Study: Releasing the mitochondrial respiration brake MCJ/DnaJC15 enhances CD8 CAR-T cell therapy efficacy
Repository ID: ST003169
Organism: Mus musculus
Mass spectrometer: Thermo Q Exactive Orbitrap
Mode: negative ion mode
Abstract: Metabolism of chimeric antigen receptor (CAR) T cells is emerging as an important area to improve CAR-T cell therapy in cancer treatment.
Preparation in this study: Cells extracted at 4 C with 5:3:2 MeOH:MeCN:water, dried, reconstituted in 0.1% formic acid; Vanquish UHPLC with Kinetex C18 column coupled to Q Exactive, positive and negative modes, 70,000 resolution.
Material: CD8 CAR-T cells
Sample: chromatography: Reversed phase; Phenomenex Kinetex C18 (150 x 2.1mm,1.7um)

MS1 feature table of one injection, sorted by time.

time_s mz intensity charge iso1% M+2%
221 72.993 2.4e5 - - -
221 111.009 1.1e5 - - -
221 536.406 1.0e5 - - -
221 146.035 5.8e4 - - -
221 143.108 5.8e4 - - -
221 185.155 5.4e4 - - -
221 401.141 1.7e5 - - -
221 389.335 5.8e4 - - -
222 593.373 4.5e5 - - -
222 366.222 3.9e5 - - -
222 771.518 2.8e5 - - -
222 83.025 1.2e5 - - -
222 821.647 1.2e5 - - -
222 369.301 7.5e4 - - -
222 823.549 6.7e4 - - -
222 303.233 6.0e4 - - -
222 86.000 5.0e4 - - -
222 227.202 1.2e5 - - -
222 239.129 7.8e4 - - -
222 342.178 4.2e5 - - -
222 516.391 1.8e5 - - -
222 372.294 1.6e5 - - -
222 392.318 1.1e5 - - -
222 417.322 1.1e5 - - -
222 243.160 5.5e4 - - -
223 256.236 3.4e5 - - -
223 389.292 2.9e5 - - -
223 166.994 2.8e5 - - -
223 701.594 2.1e5 1 51 -
223 418.344 1.9e5 - - -
223 594.376 1.8e5 - - -
223 403.289 1.3e5 - - -
223 316.258 1.0e5 - - -
223 343.267 6.8e4 - - -
223 223.098 6.2e4 - - -
223 288.073 6.2e4 - - -
223 299.150 5.8e4 - - -
223 213.113 5.7e4 - - -
223 211.061 5.1e4 - - -
223 87.009 5.4e5 - - -
223 425.185 3.9e5 - - -
223 389.326 2.6e5 - - -
223 178.067 2.1e5 - - -
223 395.389 1.6e5 - - -
223 161.100 1.3e5 - - -
223 371.138 1.2e5 - - -
223 237.098 1.2e5 - - -
223 223.028 1.1e5 - - -
223 80.975 1.0e5 - - -
223 468.289 7.9e4 - - -
223 311.117 5.4e4 - - -
223 311.296 5.4e4 - - -
223 299.259 5.3e4 - - -
223 284.268 3.0e5 - - -
223 97.328 1.2e5 - - -
223 586.532 1.1e5 - - -
223 389.331 1.0e5 - - -
223 785.670 1.0e5 - - -
223 614.563 8.7e4 - - -
223 389.273 8.1e4 - - -
223 339.327 8.0e4 - - -
223 215.056 7.6e4 - - -
223 445.372 7.2e4 - - -
223 297.120 5.9e4 - - -
223 313.115 5.6e4 - - -
224 173.046 2.6e5 - - -
224 175.080 1.1e5 - - -
224 85.030 9.6e4 - - -
224 213.186 7.7e4 - - -
224 99.045 7.5e4 - - -
224 348.203 6.9e4 - - -
224 125.900 6.0e4 - - -
224 449.294 3.4e5 - - -
224 143.035 7.3e4 - - -
224 169.051 6.4e4 - - -
224 155.071 6.3e4 - - -
224 291.145 5.4e4 - - -
224 473.385 6.1e5 - - -
224 329.288 4.5e5 1 16 -
224 579.358 2.4e5 - - -
224 411.170 2.3e5 - - -
224 187.061 2.0e5 - - -
224 97.066 1.7e5 - - -
224 306.197 1.6e5 - - -
224 389.296 1.5e5 - - -
224 453.271 1.4e5 - - -
224 217.072 1.3e5 - - -
224 169.087 1.3e5 - - -
224 114.020 1.1e5 - - -
224 164.035 1.1e5 - - -
224 97.981 1.1e5 - - -
224 241.217 1.1e5 - - -
224 532.305 9.4e4 - - -
224 93.001 9.0e4 - - -
224 776.544 7.7e4 - - -
224 367.223 7.3e4 - - -
224 100.004 7.1e4 - - -
224 357.123 6.7e4 - - -
224 199.061 6.6e4 - - -
224 289.129 6.2e4 - - -
224 199.134 6.1e4 - - -
224 773.534 5.7e5 1 48 -
224 403.325 3.5e5 1 21 -
224 207.106 3.2e5 - - -
224 857.518 2.8e5 1 53 -
224 389.294 2.6e5 - - -
224 117.056 2.3e5 - - -
224 535.403 2.2e5 - - -
224 617.482 1.9e5 1 48 -
224 241.072 1.6e5 - - -
224 157.051 1.6e5 - - -
224 273.134 1.6e5 - - -
224 245.103 1.4e5 - - -
224 171.048 1.4e5 - - -
224 255.088 1.3e5 - - -
224 281.249 1.2e5 - - -
224 547.422 1.1e5 - - -
224 78.986 1.1e5 - - -
224 229.108 1.1e5 - - -
224 227.093 1.1e5 - - -
224 743.542 1.1e5 - - -
224 213.077 1.0e5 - - -
224 144.067 1.0e5 - - -
224 687.578 9.6e4 - - -
224 561.438 8.8e4 - - -
224 137.024 8.0e4 - - -
224 763.511 7.9e4 - - -
224 170.082 7.7e4 - - -
224 227.129 6.6e4 - - -
224 451.292 6.4e4 - - -
224 820.563 6.2e4 - - -
224 183.066 6.0e4 - - -
224 185.046 5.9e4 - - -
224 155.035 5.1e4 - - -
224 93.824 5.0e4 - - -
225 159.066 4.7e5 - - -
225 883.533 2.5e5 1 59 -
225 129.056 2.4e5 - - -
225 201.077 2.1e5 - - -
225 175.061 1.8e5 - - -
225 171.066 1.5e5 - - -
225 273.098 1.5e5 - - -
225 257.103 1.4e5 - - -
225 102.020 1.3e5 - - -
225 909.548 1.3e5 1 47 -
225 189.077 1.2e5 - - -
225 153.032 1.2e5 - - -
225 132.030 1.1e5 - - -
225 602.428 1.0e5 - - -
225 179.035 1.0e5 - - -
225 669.326 9.9e4 - - -
225 130.051 9.1e4 - - -
225 808.513 8.1e4 - - -
225 745.503 8.0e4 - - -
225 794.547 7.1e4 - - -
225 760.492 7.0e4 - - -
225 451.325 6.7e4 - - -
225 103.040 5.5e5 - - -
225 221.082 4.3e5 1 15 -
225 750.545 3.2e5 1 53 -
225 101.024 2.8e5 - - -
225 215.092 2.5e5 - - -
225 754.503 2.2e5 1 61 -
225 259.119 1.8e5 - - -
225 753.383 1.6e5 - - -
225 131.071 1.4e5 - - -
225 200.986 1.4e5 - - -
225 134.047 1.3e5 - - -
225 683.342 1.3e5 - - -
225 131.035 1.3e5 - - -
225 143.071 1.3e5 - - -
225 822.530 1.0e5 - - -
225 123.984 1.0e5 - - -
225 241.108 1.0e5 - - -
225 147.066 9.9e4 - - -
225 158.082 9.5e4 - - -
225 243.087 9.4e4 - - -
225 233.103 8.8e4 - - -
225 217.108 8.6e4 - - -
225 137.036 8.1e4 - - -
225 322.070 7.7e4 - - -
225 861.550 7.6e4 - - -
225 79.030 7.2e4 - - -
225 560.299 6.9e4 - - -
225 334.070 6.4e4 - - -
225 271.119 6.4e4 - - -
225 586.315 6.2e4 - - -
225 277.144 6.0e4 - - -
225 418.299 5.9e4 - - -
225 814.524 5.8e4 - - -
225 722.513 5.4e5 1 41 -
225 697.357 4.9e5 1 37 -
225 778.503 3.7e5 1 45 -
225 698.513 3.7e5 1 43 -
225 117.019 2.5e5 - - -
225 804.519 2.4e5 1 56 -
225 189.113 2.4e5 - - -
225 726.545 2.2e5 1 48 -
225 231.087 2.2e5 - - -
225 760.513 2.0e5 1 41 64
